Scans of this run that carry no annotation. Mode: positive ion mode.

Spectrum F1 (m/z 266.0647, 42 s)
- (101.060,35)
- (107.060,37)
- (110.068,37)
- (113.029,63)
- (120.081,43)
- (121.072,35)
- (122.070,999)
- (123.071,84)
- (130.083,36)
- (133.072,39)
- (137.047,36)
- (142.086,34)
- (144.047,593)
- (145.053,68)
- (145.073,34)
- (149.105,37)
- (151.060,43)
- (152.055,41)
- (153.041,57)
- (163.121,35)
- (165.100,136)
- (166.083,49)
- (167.085,74)
- (168.065,53)
- (202.081,44)
- (206.074,36)
- (249.123,41)
- (264.162,55)

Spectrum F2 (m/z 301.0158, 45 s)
- (107.060,98)
- (108.068,300)
- (109.072,45)
- (117.054,34)
- (129.105,40)
- (136.041,38)
- (138.059,32)
- (148.039,36)
- (152.039,46)
- (159.081,47)
- (159.111,34)
- (169.064,120)
- (170.069,48)
- (184.075,35)
- (185.081,655)
- (186.089,999)
- (187.091,109)
- (203.140,31)
- (204.033,104)
- (205.034,36)
- (206.029,58)
- (219.042,97)
- (221.057,588)
- (222.061,54)
- (223.054,160)
- (282.144,33)
- (284.090,32)
- (299.164,32)

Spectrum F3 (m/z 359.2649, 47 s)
- (116.069,100)
- (126.057,110)
- (129.101,256)
- (136.037,120)
- (138.055,236)
- (141.104,92)
- (144.067,123)
- (145.071,87)
- (146.025,154)
- (146.055,96)
- (148.055,86)
- (152.142,116)
- (160.038,89)
- (169.082,82)
- (185.162,138)
- (197.162,106)
- (216.131,96)
- (261.139,95)
- (265.056,84)
- (293.053,156)
- (305.056,119)
- (322.077,151)
- (323.066,999)
- (324.072,201)
- (340.094,87)
- (341.074,336)
- (342.079,106)
- (345.062,83)

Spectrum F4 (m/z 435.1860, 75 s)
- (120.077,224)
- (122.077,148)
- (130.046,150)
- (154.047,170)
- (160.040,159)
- (172.066,202)
- (173.130,237)
- (178.042,220)
- (183.079,142)
- (184.040,163)
- (193.069,205)
- (203.071,242)
- (222.074,198)
- (251.078,166)
- (255.050,159)
- (255.126,141)
- (256.021,196)
- (259.068,155)
- (277.999,159)
- (286.134,174)
- (326.054,189)
- (341.065,194)
- (361.146,383)
- (392.136,141)
- (417.087,180)
- (418.158,141)
- (433.152,180)
- (435.184,999)

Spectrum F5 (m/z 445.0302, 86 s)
- (110.071,223)
- (132.039,217)
- (134.059,305)
- (154.046,239)
- (178.048,263)
- (185.006,265)
- (196.057,475)
- (203.100,307)
- (205.990,487)
- (221.007,231)
- (224.002,317)
- (226.032,239)
- (249.981,217)
- (252.081,225)
- (267.991,355)
- (300.051,257)
- (313.039,233)
- (359.022,305)
- (365.014,339)
- (366.994,221)
- (382.029,225)
- (383.027,999)
- (384.034,461)
- (401.051,411)
- (409.105,219)
- (411.079,343)
- (427.023,373)
- (443.174,231)

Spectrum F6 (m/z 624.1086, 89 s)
- (112.047,51)
- (190.012,63)
- (208.022,134)
- (226.034,71)
- (234.005,66)
- (252.014,82)
- (270.025,92)
- (341.076,52)
- (359.088,57)
- (367.058,77)
- (369.015,55)
- (383.027,102)
- (385.066,219)
- (393.969,58)
- (403.075,91)
- (403.119,60)
- (427.021,49)
- (429.058,82)
- (430.004,55)
- (430.141,57)
- (444.025,49)
- (445.029,53)
- (447.066,152)
- (455.981,70)
- (477.988,67)
- (540.006,154)
- (558.018,55)
- (622.025,999)

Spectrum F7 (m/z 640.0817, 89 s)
- (134.058,59)
- (178.046,101)
- (190.016,57)
- (196.059,63)
- (249.977,68)
- (267.991,173)
- (268.034,49)
- (329.078,46)
- (355.036,54)
- (356.034,59)
- (365.019,56)
- (381.032,80)
- (382.036,89)
- (383.028,623)
- (384.032,167)
- (399.027,51)
- (400.035,106)
- (401.034,225)
- (426.011,82)
- (427.021,657)
- (428.023,150)
- (443.036,98)
- (444.024,232)
- (445.028,999)
- (446.032,244)
- (447.033,115)
- (463.044,65)
- (464.043,51)

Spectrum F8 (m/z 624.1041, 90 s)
- (178.048,87)
- (190.014,65)
- (196.056,90)
- (208.026,71)
- (226.040,108)
- (252.011,85)
- (270.026,110)
- (331.954,60)
- (341.082,75)
- (342.084,48)
- (359.080,57)
- (373.953,56)
- (383.024,52)
- (385.066,259)
- (386.066,48)
- (393.964,48)
- (403.076,82)
- (404.077,66)
- (413.044,48)
- (427.013,52)
- (429.055,89)
- (431.006,53)
- (445.031,50)
- (447.066,182)
- (477.982,117)
- (539.995,216)
- (558.012,49)
- (622.022,999)

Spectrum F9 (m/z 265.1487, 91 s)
- (103.054,192)
- (108.048,119)
- (120.079,999)
- (121.082,91)
- (122.071,103)
- (134.050,75)
- (136.033,131)
- (137.049,76)
- (137.068,78)
- (143.078,90)
- (144.042,116)
- (144.078,77)
- (146.016,135)
- (146.060,128)
- (148.071,97)
- (148.994,78)
- (151.072,93)
- (161.110,125)
- (175.092,97)
- (177.048,85)
- (177.093,94)
- (179.074,90)
- (180.978,101)
- (231.075,174)
- (246.072,108)
- (249.109,132)
- (250.169,76)
- (256.105,75)

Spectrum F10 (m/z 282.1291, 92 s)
- (96.043,82)
- (100.075,131)
- (101.058,119)
- (108.040,109)
- (118.084,67)
- (123.041,155)
- (134.054,63)
- (136.035,113)
- (137.054,79)
- (146.059,62)
- (149.106,71)
- (164.028,90)
- (165.052,999)
- (166.053,149)
- (174.049,63)
- (178.041,126)
- (179.082,72)
- (182.085,73)
- (190.019,68)
- (193.096,72)
- (196.060,110)
- (202.044,97)
- (220.053,76)
- (221.056,69)
- (238.067,73)
- (248.100,61)
- (264.023,57)
- (267.066,59)

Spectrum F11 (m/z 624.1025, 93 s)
- (190.011,76)
- (196.058,70)
- (208.024,120)
- (226.033,46)
- (234.003,47)
- (252.015,61)
- (270.024,79)
- (287.941,45)
- (331.954,55)
- (367.058,43)
- (385.063,213)
- (386.067,93)
- (393.965,56)
- (403.074,104)
- (404.079,73)
- (411.043,54)
- (413.967,50)
- (415.065,52)
- (427.025,50)
- (429.048,146)
- (445.027,80)
- (447.060,121)
- (455.980,44)
- (475.982,46)
- (477.993,111)
- (539.994,153)
- (558.008,75)
- (622.019,999)

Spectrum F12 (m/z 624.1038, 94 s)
- (178.047,56)
- (196.057,83)
- (208.024,78)
- (252.011,54)
- (270.024,138)
- (359.087,59)
- (373.960,57)
- (383.025,102)
- (385.066,259)
- (386.067,61)
- (393.961,72)
- (401.018,63)
- (403.073,130)
- (413.974,53)
- (427.016,70)
- (429.054,85)
- (431.003,66)
- (445.026,80)
- (447.067,185)
- (455.986,93)
- (475.986,77)
- (477.976,72)
- (539.993,229)
- (541.004,68)
- (558.005,56)
- (602.027,51)
- (622.018,999)
- (622.099,51)

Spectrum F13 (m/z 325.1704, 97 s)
- (98.094,116)
- (110.064,117)
- (125.069,220)
- (126.089,131)
- (131.077,122)
- (132.082,108)
- (136.040,112)
- (144.097,122)
- (148.039,167)
- (164.037,118)
- (165.066,136)
- (166.045,124)
- (178.046,197)
- (189.098,220)
- (196.042,145)
- (207.111,370)
- (209.070,153)
- (210.080,120)
- (225.121,447)
- (226.025,137)
- (249.061,228)
- (261.126,124)
- (265.054,165)
- (281.179,157)
- (293.051,999)
- (294.066,109)
- (311.058,533)
- (325.174,353)

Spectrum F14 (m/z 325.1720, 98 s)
- (125.072,163)
- (126.090,136)
- (129.104,109)
- (131.079,126)
- (136.035,117)
- (136.079,171)
- (142.088,159)
- (144.098,191)
- (160.037,123)
- (163.077,133)
- (164.075,143)
- (168.095,111)
- (190.024,130)
- (207.110,367)
- (208.017,138)
- (210.117,166)
- (211.989,105)
- (220.116,131)
- (225.120,527)
- (226.125,161)
- (246.107,120)
- (265.060,254)
- (270.071,108)
- (287.099,108)
- (293.053,999)
- (307.150,172)
- (311.063,335)
- (325.173,613)

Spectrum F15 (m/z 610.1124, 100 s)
- (127.031,201)
- (136.076,335)
- (154.043,299)
- (175.061,234)
- (196.054,242)
- (208.030,291)
- (218.042,332)
- (226.030,219)
- (238.039,193)
- (245.129,214)
- (249.161,196)
- (252.013,281)
- (270.024,304)
- (315.070,206)
- (315.102,260)
- (344.087,198)
- (346.126,273)
- (369.145,240)
- (371.075,268)
- (385.074,515)
- (389.094,293)
- (403.080,389)
- (411.933,214)
- (412.506,258)
- (415.067,999)
- (416.083,237)
- (447.073,296)
- (460.423,260)

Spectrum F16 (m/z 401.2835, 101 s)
- (132.103,244)
- (143.086,230)
- (146.060,224)
- (148.036,190)
- (154.081,412)
- (172.095,274)
- (175.114,260)
- (178.048,661)
- (187.107,222)
- (188.036,228)
- (196.058,470)
- (201.134,186)
- (225.174,420)
- (226.040,280)
- (253.158,226)
- (270.186,218)
- (282.109,186)
- (288.201,268)
- (303.076,220)
- (347.063,673)
- (365.071,999)
- (365.113,262)
- (366.072,222)
- (366.129,200)
- (370.174,200)
- (383.086,999)
- (384.089,244)
- (401.286,703)

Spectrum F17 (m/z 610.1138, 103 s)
- (125.133,146)
- (128.070,119)
- (178.045,158)
- (218.040,309)
- (243.098,112)
- (250.065,114)
- (255.107,120)
- (259.145,112)
- (270.026,124)
- (283.126,125)
- (293.108,150)
- (317.081,124)
- (318.654,112)
- (327.092,127)
- (329.063,153)
- (331.072,117)
- (336.132,163)
- (345.095,125)
- (371.065,229)
- (385.069,195)
- (389.090,317)
- (403.078,122)
- (415.067,999)
- (416.070,309)
- (447.072,252)
- (503.737,215)
- (572.218,127)
- (594.246,125)

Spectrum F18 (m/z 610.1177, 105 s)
- (128.067,231)
- (158.088,176)
- (196.062,368)
- (210.130,165)
- (218.040,381)
- (222.113,205)
- (240.009,207)
- (252.018,285)
- (277.739,187)
- (281.105,192)
- (299.135,198)
- (311.063,252)
- (313.217,165)
- (327.090,168)
- (340.707,170)
- (355.128,172)
- (372.073,170)
- (388.102,174)
- (389.084,468)
- (389.130,257)
- (413.100,189)
- (415.071,999)
- (416.082,411)
- (417.055,196)
- (431.092,198)
- (522.200,211)
- (601.211,189)
- (607.218,178)

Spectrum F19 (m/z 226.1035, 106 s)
- (102.951,92)
- (108.041,87)
- (111.051,98)
- (118.064,96)
- (122.062,96)
- (124.069,125)
- (126.054,999)
- (127.056,152)
- (134.020,149)
- (134.057,132)
- (134.078,121)
- (136.032,106)
- (138.049,84)
- (139.047,86)
- (151.116,88)
- (152.056,89)
- (160.108,89)
- (169.102,98)
- (178.124,87)
- (179.041,103)
- (179.062,88)
- (181.143,127)
- (189.094,93)
- (190.082,86)
- (196.062,127)
- (208.017,93)
- (212.093,91)
- (226.103,168)

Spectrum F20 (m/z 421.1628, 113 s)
- (120.077,289)
- (136.038,194)
- (136.073,281)
- (164.069,189)
- (167.081,167)
- (176.087,148)
- (178.048,379)
- (183.119,164)
- (184.114,150)
- (196.055,406)
- (208.059,219)
- (217.061,151)
- (218.043,249)
- (219.129,198)
- (226.103,999)
- (227.098,153)
- (230.035,183)
- (231.116,148)
- (234.013,144)
- (234.875,155)
- (248.082,219)
- (266.998,150)
- (343.047,153)
- (347.128,178)
- (401.088,148)
- (403.134,182)
- (403.163,144)
- (421.167,908)

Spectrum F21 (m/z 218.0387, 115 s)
- (107.054,79)
- (116.070,76)
- (130.035,75)
- (130.968,88)
- (130.984,89)
- (132.038,68)
- (133.058,72)
- (136.035,185)
- (137.054,69)
- (141.067,66)
- (143.070,306)
- (144.078,999)
- (145.079,114)
- (147.063,67)
- (156.079,66)
- (158.080,81)
- (164.049,77)
- (164.068,74)
- (165.093,65)
- (173.106,87)
- (174.028,79)
- (174.051,109)
- (178.037,98)
- (178.054,87)
- (180.066,65)
- (185.099,69)
- (197.991,76)
- (218.039,82)

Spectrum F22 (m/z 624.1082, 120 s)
- (178.047,34)
- (190.016,33)
- (196.057,38)
- (208.024,40)
- (226.038,49)
- (234.002,29)
- (252.016,47)
- (270.028,43)
- (287.943,27)
- (331.951,42)
- (341.077,39)
- (349.955,29)
- (359.087,29)
- (367.054,29)
- (385.065,165)
- (386.069,69)
- (391.972,30)
- (393.962,44)
- (403.081,69)
- (404.076,30)
- (429.059,76)
- (447.062,38)
- (455.978,52)
- (471.029,30)
- (477.989,41)
- (540.003,171)
- (558.012,40)
- (622.023,999)

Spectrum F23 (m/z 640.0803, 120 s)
- (134.057,88)
- (178.048,71)
- (196.059,173)
- (197.059,47)
- (205.987,50)
- (249.979,73)
- (267.986,133)
- (358.015,46)
- (374.048,67)
- (381.035,69)
- (382.031,71)
- (383.029,744)
- (384.033,204)
- (399.032,76)
- (400.037,64)
- (401.039,206)
- (402.040,69)
- (409.013,92)
- (425.024,58)
- (427.018,596)
- (427.081,48)
- (428.026,155)
- (443.032,67)
- (444.027,228)
- (445.029,999)
- (446.030,314)
- (447.039,98)
- (463.038,127)

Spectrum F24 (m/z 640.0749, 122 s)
- (134.057,187)
- (178.046,97)
- (196.056,89)
- (249.974,156)
- (267.986,175)
- (356.036,91)
- (358.014,61)
- (359.024,73)
- (374.044,58)
- (381.024,286)
- (382.018,60)
- (383.026,899)
- (384.026,257)
- (400.030,96)
- (401.037,323)
- (402.019,56)
- (402.042,104)
- (403.015,65)
- (408.999,84)
- (426.006,126)
- (427.016,677)
- (428.017,124)
- (443.028,191)
- (444.017,341)
- (445.028,999)
- (446.026,287)
- (447.028,125)
- (463.026,217)

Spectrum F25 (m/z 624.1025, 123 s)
- (196.057,147)
- (208.022,117)
- (226.033,85)
- (233.998,57)
- (252.012,69)
- (270.024,114)
- (332.017,52)
- (341.066,59)
- (351.947,57)
- (359.085,57)
- (385.064,291)
- (386.073,51)
- (393.961,61)
- (403.075,127)
- (404.070,74)
- (413.968,46)
- (429.052,74)
- (447.064,108)
- (448.067,63)
- (455.977,80)
- (475.987,57)
- (477.978,98)
- (478.980,46)
- (539.999,290)
- (541.002,73)
- (558.012,83)
- (622.017,999)
- (622.157,45)

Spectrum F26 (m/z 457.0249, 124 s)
- (111.089,71)
- (129.103,113)
- (136.035,82)
- (142.065,101)
- (145.071,237)
- (170.055,430)
- (171.059,78)
- (178.046,136)
- (188.067,999)
- (189.068,147)
- (195.074,172)
- (196.053,213)
- (218.044,75)
- (223.066,176)
- (224.040,75)
- (224.071,80)
- (245.099,87)
- (246.108,72)
- (263.111,102)
- (264.081,126)
- (265.107,132)
- (267.132,100)
- (277.078,75)
- (325.141,81)
- (349.006,78)
- (373.183,77)
- (395.019,132)
- (439.108,86)

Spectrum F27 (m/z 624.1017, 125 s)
- (178.044,41)
- (190.016,46)
- (196.058,69)
- (208.023,86)
- (226.038,55)
- (229.145,45)
- (234.000,49)
- (252.013,60)
- (270.024,129)
- (341.072,48)
- (343.057,37)
- (359.084,46)
- (367.047,49)
- (385.065,206)
- (386.061,88)
- (403.068,95)
- (404.073,39)
- (416.959,41)
- (429.052,134)
- (447.062,98)
- (455.971,55)
- (475.981,67)
- (477.977,108)
- (539.996,139)
- (558.010,73)
- (622.018,999)
- (622.092,85)
- (622.137,47)

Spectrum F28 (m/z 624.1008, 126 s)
- (136.035,62)
- (178.044,53)
- (190.017,71)
- (196.055,51)
- (208.026,82)
- (226.030,57)
- (230.019,47)
- (233.998,56)
- (252.012,102)
- (270.019,214)
- (331.946,61)
- (341.073,46)
- (367.049,80)
- (368.048,48)
- (385.065,247)
- (386.073,80)
- (393.954,40)
- (403.070,184)
- (415.973,51)
- (429.050,151)
- (430.038,58)
- (447.066,110)
- (448.064,43)
- (455.983,59)
- (475.986,75)
- (477.983,65)
- (539.991,176)
- (622.017,999)

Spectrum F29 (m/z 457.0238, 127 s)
- (129.102,114)
- (144.085,89)
- (145.073,106)
- (166.085,103)
- (170.057,435)
- (171.058,71)
- (178.047,154)
- (185.162,107)
- (188.066,999)
- (189.068,151)
- (190.066,77)
- (195.071,169)
- (196.061,182)
- (197.056,73)
- (215.137,93)
- (217.098,144)
- (223.065,201)
- (229.143,103)
- (249.125,81)
- (261.082,157)
- (262.117,91)
- (263.069,101)
- (263.107,151)
- (312.021,114)
- (344.078,72)
- (393.015,91)
- (395.020,152)
- (454.206,81)

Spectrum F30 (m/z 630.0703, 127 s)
- (136.035,179)
- (154.043,106)
- (163.058,127)
- (177.854,106)
- (178.046,619)
- (195.041,120)
- (196.056,999)
- (240.019,539)
- (363.069,133)
- (387.090,131)
- (391.033,137)
- (402.118,108)
- (409.042,185)
- (415.062,926)
- (416.076,155)
- (417.061,187)
- (417.124,140)
- (435.056,155)
- (435.174,266)
- (436.175,139)
- (437.045,164)
- (452.044,129)
- (480.194,115)
- (481.963,119)
- (482.966,269)
- (500.987,337)
- (587.657,106)
- (627.235,127)

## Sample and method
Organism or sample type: Homo sapiens
MS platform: maXis
Study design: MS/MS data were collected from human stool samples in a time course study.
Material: stool
Method: maXis instrument, MS/MS
Data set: Human Stool Study from Human Stool
Accession: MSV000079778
